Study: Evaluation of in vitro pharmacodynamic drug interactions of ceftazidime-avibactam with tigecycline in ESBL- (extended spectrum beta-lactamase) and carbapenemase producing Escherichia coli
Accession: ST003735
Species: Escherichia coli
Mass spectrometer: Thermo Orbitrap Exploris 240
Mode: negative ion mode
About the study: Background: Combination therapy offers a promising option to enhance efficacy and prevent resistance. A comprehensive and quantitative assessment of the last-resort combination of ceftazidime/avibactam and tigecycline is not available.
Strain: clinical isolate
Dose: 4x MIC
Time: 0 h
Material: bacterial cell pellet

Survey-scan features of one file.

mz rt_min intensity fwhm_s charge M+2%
252.1004 0.25 1.1e5 7 - -
223.0739 0.25 8.5e4 5 - -
145.0521 0.27 8.3e5 6 - -
66.0098 0.27 6.0e5 2 - -
130.0412 0.27 5.7e5 6 1 -
131.0364 0.27 4.9e5 2 - -
90.0098 0.27 4.0e5 4 - -
105.0459 0.27 3.8e5 2 - -
123.0565 0.27 3.0e5 6 - -
107.0252 0.27 2.4e5 2 - -
104.0255 0.27 2.0e5 2 - -
117.0207 0.27 1.4e5 4 - -
99.0201 0.27 1.4e5 6 - -
81.0459 0.27 1.4e5 9 - -
93.0095 0.27 1.3e5 4 - -
120.0204 0.27 9.0e4 6 - -
94.0047 0.27 8.2e4 4 - -
171.8319 0.31 1.2e5 7 - -
134.0725 0.32 1.8e5 3 - -
66.0102 0.34 2.3e5 4 - -
201.0783 0.39 8.5e4 7 - -
171.8319 0.41 1.4e5 6 - -
101.0609 0.43 7.1e5 9 - -
212.0942 0.43 2.0e5 4 - -
158.0725 0.43 1.0e5 7 - -
124.0517 0.44 6.8e5 4 - -
65.9986 0.44 3.1e5 4 - -
204.0892 0.44 8.2e4 7 - -
145.0521 0.45 8.2e5 4 - -
131.0364 0.45 3.8e5 4 - -
66.0098 0.45 2.1e5 7 - -
81.0459 0.45 1.3e5 4 - -
109.0408 0.46 1.2e6 4 1 -
107.0364 0.46 1.0e6 4 1 -
91.0302 0.46 1.0e6 4 - -
132.0568 0.46 7.0e5 4 - -
68.0142 0.46 6.4e5 12 - -
130.0412 0.46 5.1e5 4 - -
120.0568 0.46 4.8e5 4 - -
92.0255 0.46 4.5e5 4 - -
148.0518 0.46 3.2e5 4 - -
123.0565 0.46 3.1e5 4 - -
147.0678 0.46 2.7e5 4 - -
136.0517 0.46 2.4e5 4 - -
122.0361 0.46 2.3e5 4 - -
110.0361 0.46 2.3e5 4 - -
96.0568 0.46 2.0e5 4 - -
134.0725 0.46 1.9e5 4 - -
144.0568 0.46 1.9e5 4 - -
138.0674 0.46 1.8e5 4 - -
116.0255 0.46 1.7e5 4 - -
146.0725 0.46 1.4e5 6 - -
108.0204 0.46 1.2e5 7 - -
161.0471 0.46 1.1e5 4 - -
134.0599 0.46 9.5e4 6 - -
61.0181 0.47 2.1e6 4 - -
194.9060 0.49 1.6e6 14 - -
171.8317 0.51 1.5e5 10 - -
145.0521 0.53 9.6e5 4 - -
66.0098 0.53 3.4e5 3 - -
90.0098 0.53 2.8e5 3 - -
117.0207 0.53 9.7e4 4 - -
132.0568 0.56 6.2e5 2 - -
145.0521 0.62 1.2e6 2 1 -
130.0412 0.62 7.8e5 2 - -
107.0445 0.62 7.4e5 2 - -
157.0521 0.62 7.3e5 2 - -
159.0678 0.62 6.6e5 2 - -
133.0521 0.62 6.6e5 2 - -
131.0364 0.62 6.2e5 2 - -
118.0412 0.62 6.0e5 2 1 -
120.0568 0.62 5.9e5 2 - -
82.0299 0.62 4.5e5 2 - -
105.0459 0.62 4.2e5 2 - -
148.0518 0.62 3.9e5 2 - -
121.0521 0.62 3.8e5 2 - -
147.0678 0.62 3.7e5 2 - -
97.0408 0.62 3.3e5 5 - -
150.0674 0.62 3.3e5 2 - -
134.0361 0.62 3.0e5 5 - -
138.0674 0.62 2.9e5 2 - -
96.0568 0.62 2.4e5 2 - -
95.0252 0.62 2.4e5 9 - -
107.0252 0.62 2.3e5 2 - -
185.0834 0.62 2.3e5 2 - -
104.0255 0.62 2.2e5 2 - -
90.0098 0.62 2.2e5 2 - -
108.0568 0.62 1.8e5 2 - -
107.0381 0.62 1.4e5 2 - -
121.0408 0.62 1.3e5 2 - -
106.0388 0.62 1.2e5 4 - -
106.0560 0.62 1.0e5 4 - -
142.0412 0.62 9.9e4 2 - -
146.0361 0.62 8.9e4 2 - -
120.0204 0.62 8.6e4 7 - -
139.0514 0.62 8.2e4 2 - -
65.0146 0.64 1.6e6 3 - -
66.0098 0.67 4.5e5 3 - -
90.0098 0.67 3.5e5 3 - -
131.0365 0.67 3.3e5 3 - -
171.8320 0.68 1.3e5 11 - -
169.0521 0.70 2.5e5 3 - -
266.1160 0.70 1.6e5 3 - -
182.0475 0.70 1.6e5 4 - -
204.0892 0.70 1.3e5 4 - -
218.1048 0.70 1.3e5 4 - -
264.1004 0.70 1.2e5 4 - -
278.1161 0.70 1.1e5 4 - -
253.1210 0.70 1.1e5 4 - -
241.0845 0.70 1.0e5 2 - -
170.0725 0.70 9.8e4 4 - -
265.1207 0.70 8.9e4 4 - -
164.0831 0.70 8.7e4 4 - -
171.0678 0.71 1.3e6 3 1 -
225.0895 0.71 4.6e5 2 - -
183.0678 0.71 3.9e5 4 - -
210.0786 0.71 3.7e5 3 - -
185.0834 0.71 3.4e5 3 - -
237.0896 0.71 3.4e5 2 - -
200.0943 0.71 3.3e5 3 - -
212.0943 0.71 3.1e5 4 - -
175.0627 0.71 2.9e5 5 - -
184.0630 0.71 2.8e5 2 - -
196.0630 0.71 2.8e5 3 - -
580.3307 0.71 2.7e5 3 - -
493.4991 0.71 2.5e5 6 1 -
177.0783 0.71 2.3e5 4 - -
239.1052 0.71 2.2e5 4 - -
162.0675 0.71 2.2e5 4 - -
211.0739 0.71 1.9e5 2 - -
227.1051 0.71 1.8e5 4 - -
216.0892 0.71 1.8e5 4 - -
190.0736 0.71 1.8e5 3 - -
224.0943 0.71 1.7e5 4 - -
156.0569 0.71 1.7e5 3 - -
197.0836 0.71 1.4e5 2 - -
174.0674 0.71 1.3e5 4 - -
255.1001 0.71 1.1e5 4 - -
155.0365 0.71 1.1e5 4 - -
214.1100 0.71 9.9e4 4 - -
201.0784 0.71 9.3e4 3 - -
91.0221 0.71 8.9e4 3 - -
226.1101 0.71 8.4e4 2 - -
186.0787 0.72 9.1e5 3 - -
437.2407 0.72 8.2e5 12 1 -
159.0678 0.72 7.8e5 4 - -
213.0895 0.72 7.1e5 3 - -
198.0787 0.72 6.5e5 3 - -
157.0521 0.72 6.4e5 3 - -
163.0627 0.72 5.9e5 4 - -
172.0630 0.72 5.7e5 3 - -
173.0834 0.72 5.6e5 3 - -
189.0783 0.72 3.3e5 2 - -
188.0943 0.72 2.9e5 2 - -
491.4834 0.72 2.6e5 5 1 -
161.0834 0.72 2.5e5 5 - -
252.1004 0.72 2.5e5 3 - -
205.0732 0.72 2.3e5 3 - -
187.0627 0.72 2.2e5 2 - -
202.0736 0.72 2.1e5 2 - -
160.0518 0.72 2.1e5 3 - -
174.0787 0.72 2.0e5 4 - -
173.0471 0.72 1.8e5 3 - -
214.0736 0.72 1.5e5 4 - -
158.0725 0.72 1.4e5 4 - -
243.1001 0.72 1.4e5 2 - -
535.5458 0.72 1.3e5 6 - -
199.0739 0.72 1.2e5 3 - -
200.0580 0.72 1.2e5 3 - -
471.4421 0.72 1.1e5 2 - -
238.0848 0.72 1.1e5 2 - -
485.4214 0.72 1.0e5 4 - -
203.0941 0.72 9.8e4 4 - -
86.0248 0.72 8.7e4 29 - -
317.1396 0.73 6.1e5 6 1 -
489.2778 0.73 5.4e5 7 1 -
351.3272 0.73 2.6e5 7 - -
401.3277 0.73 2.5e5 4 - -
465.4679 0.73 2.2e5 6 - -
171.8319 0.73 1.7e5 9 - -
507.5146 0.73 1.6e5 4 - -
351.2332 0.73 1.5e5 6 - -
428.3384 0.73 1.4e5 6 - -
314.0781 0.73 1.1e5 7 - -
367.3586 0.74 1.5e6 6 1 -
420.2509 0.74 1.5e6 7 - -
421.2271 0.74 1.2e6 6 1 -
379.2527 0.74 9.6e5 6 1 -
293.1798 0.74 8.9e5 4 - -
381.3744 0.74 7.8e5 6 1 -
145.0521 0.74 7.7e5 4 - -
107.0445 0.74 7.2e5 4 - -
167.1443 0.74 5.8e5 6 - -
118.0412 0.74 5.6e5 4 - -
133.0521 0.74 5.0e5 4 - -
130.0412 0.74 5.0e5 4 - -
309.2800 0.74 4.7e5 7 - -
131.0364 0.74 4.5e5 4 - -
242.1763 0.74 4.4e5 6 - -
250.1449 0.74 4.4e5 6 - -
419.2297 0.74 4.3e5 9 1 -
443.2478 0.74 4.2e5 6 1 33
423.4212 0.74 4.0e5 6 - -
700.4359 0.74 4.0e5 6 1 -
147.0678 0.74 4.0e5 4 - -
255.2226 0.74 3.9e5 6 - -
321.2107 0.74 3.8e5 5 - -
449.4367 0.74 3.4e5 6 1 -
105.0459 0.74 3.4e5 4 - -
395.3898 0.74 3.3e5 4 - -
148.0518 0.74 3.3e5 4 - -
134.0361 0.74 3.3e5 4 - -
138.0674 0.74 2.9e5 4 - -
123.0565 0.74 2.5e5 4 - -
381.3379 0.74 2.5e5 7 - -
122.0361 0.74 2.5e5 4 - -
144.0569 0.74 2.3e5 4 - -
365.2370 0.74 2.1e5 6 - -
110.0361 0.74 2.1e5 4 - -
365.2680 0.74 1.9e5 2 - -
388.2248 0.74 1.8e5 6 - -
377.2372 0.74 1.7e5 4 - -
421.2997 0.74 1.7e5 5 - -
219.1755 0.74 1.5e5 6 - -
423.3849 0.74 1.5e5 6 - -
233.1913 0.74 1.3e5 4 - -
715.4546 0.74 1.3e5 6 - -
399.3121 0.74 8.7e4 2 - -
205.1599 0.75 1.7e6 6 1 -
223.0285 0.75 1.5e6 4 - -
309.1743 0.75 1.5e6 5 - -
365.3430 0.75 1.2e6 6 1 -
410.2220 0.75 1.2e6 6 - -
233.1548 0.75 9.9e5 6 1 -
407.3899 0.75 7.7e5 6 1 -
409.4055 0.75 7.7e5 6 1 -
337.2058 0.75 7.6e5 6 1 -
254.1399 0.75 7.2e5 6 1 -
313.0787 0.75 6.4e5 8 - -
381.2322 0.75 5.9e5 4 - -
451.4523 0.75 5.8e5 6 1 -
337.3114 0.75 5.6e5 6 1 -
240.0593 0.75 5.1e5 4 - -
396.2186 0.75 4.8e5 6 - -
295.2642 0.75 4.8e5 5 - -
389.2913 0.75 3.6e5 7 - -
298.1660 0.75 3.2e5 6 - -
353.3429 0.75 3.0e5 6 - -
425.2581 0.75 2.7e5 4 - -
435.3153 0.75 2.6e5 6 - -
426.2171 0.75 2.3e5 7 - -
441.2529 0.75 2.1e5 5 - -
349.2422 0.75 2.0e5 6 - -
70.8166 0.75 1.8e5 5 - -
385.2238 0.75 1.8e5 9 - -
301.2750 0.75 1.5e5 3 - -
372.3124 0.75 1.5e5 5 - -
567.5357 0.75 1.4e5 5 - -
393.3746 0.75 1.1e5 6 - -
401.2907 0.75 1.0e5 4 - -
305.2156 0.76 1.9e6 6 1 -
249.1497 0.76 1.3e6 4 1 -
658.5161 0.76 8.1e5 5 1 -
165.0410 0.76 6.0e5 9 - -
277.2174 0.76 4.9e5 5 - -
191.1079 0.76 4.6e5 6 - -
417.3227 0.76 4.2e5 7 - -
412.2193 0.76 4.0e5 5 - -
317.2698 0.76 3.3e5 4 - -
310.2753 0.76 2.7e5 6 - -
412.3437 0.76 2.7e5 6 - -
259.2279 0.76 2.4e5 6 - -
406.2352 0.76 2.3e5 6 - -
322.1661 0.76 2.3e5 6 - -
403.2707 0.76 2.2e5 8 - -
373.2602 0.76 2.1e5 6 - -
355.2856 0.76 2.0e5 3 - -
393.2685 0.76 1.9e5 5 - -
349.2598 0.76 1.6e5 7 - -
375.2403 0.76 1.6e5 9 - -
154.0636 0.76 1.5e5 6 - -
359.2806 0.76 1.4e5 6 - -
275.1766 0.76 1.4e5 4 - -
301.2385 0.76 1.4e5 7 - -
183.0107 0.76 1.4e5 5 - -
371.2808 0.76 1.3e5 7 - -
267.2330 0.77 1.4e6 6 1 -
193.0871 0.77 1.3e6 7 - -
279.2330 0.77 1.2e6 6 1 -
248.1657 0.77 1.1e6 6 - -
630.4847 0.77 1.0e6 5 1 -
351.2213 0.77 1.0e6 5 1 50
319.2314 0.77 8.5e5 6 1 -
353.2011 0.77 8.0e5 5 - -
314.1611 0.77 6.2e5 5 - -
275.2228 0.77 5.2e5 6 - -
219.1027 0.77 4.7e5 6 - -
539.5043 0.77 3.8e5 4 - -
357.1923 0.77 3.6e5 7 - -
714.4513 0.77 3.1e5 5 - -
417.2127 0.77 3.1e5 6 - -
489.3253 0.77 2.9e5 6 - -
273.2072 0.77 2.2e5 9 - -
359.2443 0.77 2.1e5 8 - -
136.0518 0.77 2.1e5 5 - -
640.3994 0.77 2.0e5 3 - -
347.2442 0.77 2.0e5 6 - -
224.0280 0.77 2.0e5 4 - -
343.1766 0.77 1.9e5 8 - -
355.3221 0.77 1.9e5 8 - -
771.5176 0.77 1.9e5 6 - -
387.2758 0.77 1.9e5 9 - -
357.2286 0.77 1.8e5 3 - -
329.2700 0.77 1.6e5 3 - -
319.2490 0.77 1.6e5 4 - -
395.2445 0.77 1.6e5 6 - -
401.2549 0.77 1.6e5 6 - -
415.2341 0.77 1.4e5 6 - -
375.2758 0.77 1.4e5 6 - -
63.8083 0.77 1.3e5 4 - -
291.2000 0.78 1.7e6 5 1 -
353.3065 0.78 5.1e5 6 - -
331.2128 0.78 3.6e5 7 - -
686.4201 0.78 3.1e5 6 - -
337.1854 0.78 2.9e5 7 - -
333.2649 0.78 2.5e5 5 - -
63.8088 0.78 2.1e5 4 - -
511.4730 0.78 2.1e5 3 - -
389.2552 0.78 1.9e5 8 - -
387.2030 0.78 1.9e5 8 - -
628.4688 0.78 1.8e5 4 - -
247.1705 0.78 1.7e5 8 - -
359.1718 0.78 1.7e5 7 - -
329.1973 0.78 1.6e5 9 - -
419.2657 0.78 1.5e5 8 - -
235.1341 0.78 1.5e5 9 - -
324.1567 0.78 1.5e5 4 - -
345.2647 0.78 1.4e5 5 - -
408.2064 0.78 1.4e5 5 - -
262.1813 0.78 1.4e5 6 - -
219.1390 0.78 1.4e5 4 - -
141.0922 0.78 1.3e5 8 - -
189.0923 0.78 1.2e5 4 - -
469.2842 0.78 1.1e5 3 - -
281.1507 0.79 6.9e5 6 1 -
277.1845 0.79 6.8e5 4 - -
301.1659 0.79 5.8e5 9 1 -
361.1874 0.79 4.6e5 8 - -
233.0820 0.79 4.5e5 6 - -
283.1105 0.79 4.2e5 4 - -
197.1185 0.79 4.2e5 8 - -
323.1687 0.79 4.1e5 5 - -
79.9438 0.79 4.1e5 3 - -
405.2134 0.79 3.6e5 6 - -
731.4862 0.79 3.4e5 4 - -
361.2238 0.79 3.4e5 7 - -
421.2543 0.79 3.3e5 9 - -
461.2943 0.79 3.0e5 7 - -
397.2268 0.79 2.9e5 6 - -
411.2253 0.79 2.7e5 8 - -
217.1810 0.79 2.7e5 5 - -
417.2506 0.79 2.6e5 8 - -
309.1531 0.79 2.4e5 6 - -
333.2286 0.79 2.4e5 6 - -
237.1497 0.79 2.3e5 9 - -
341.3064 0.79 2.2e5 6 - -
389.2185 0.79 2.1e5 7 - -
401.2185 0.79 1.8e5 7 - -
289.2021 0.79 1.7e5 7 - -
251.2016 0.79 1.7e5 4 - -
415.3070 0.79 1.5e5 7 - -
83.0583 0.79 1.4e5 4 - -
461.2759 0.79 1.4e5 6 - -
373.2237 0.79 1.2e5 7 - -
194.0823 0.79 1.2e5 4 - -
297.2435 0.80 1.7e6 6 1 -
118.9043 0.80 1.2e6 9 - -
116.9072 0.80 1.1e6 9 - -
134.8948 0.80 9.3e5 16 - -
211.1705 0.80 8.0e5 5 - -
733.5019 0.80 7.7e5 6 1 -
283.1552 0.80 6.0e5 6 - -
195.0776 0.80 4.7e5 5 - -
345.2287 0.80 4.2e5 9 - -
301.2022 0.80 3.5e5 6 - -
291.2177 0.80 3.3e5 8 - -
347.2080 0.80 3.1e5 8 - -
403.2345 0.80 3.1e5 7 - -
313.2749 0.80 2.8e5 5 - -
333.1922 0.80 2.8e5 8 - -
363.2395 0.80 2.7e5 7 - -
373.1872 0.80 2.7e5 7 - -
359.2080 0.80 2.5e5 7 - -
295.1664 0.80 2.2e5 7 - -
477.2709 0.80 2.2e5 4 - -
405.2499 0.80 2.2e5 6 - -
349.2235 0.80 2.0e5 6 - -
743.4866 0.80 1.9e5 4 - -
759.5170 0.80 1.9e5 6 - -
421.2809 0.80 1.5e5 6 - -
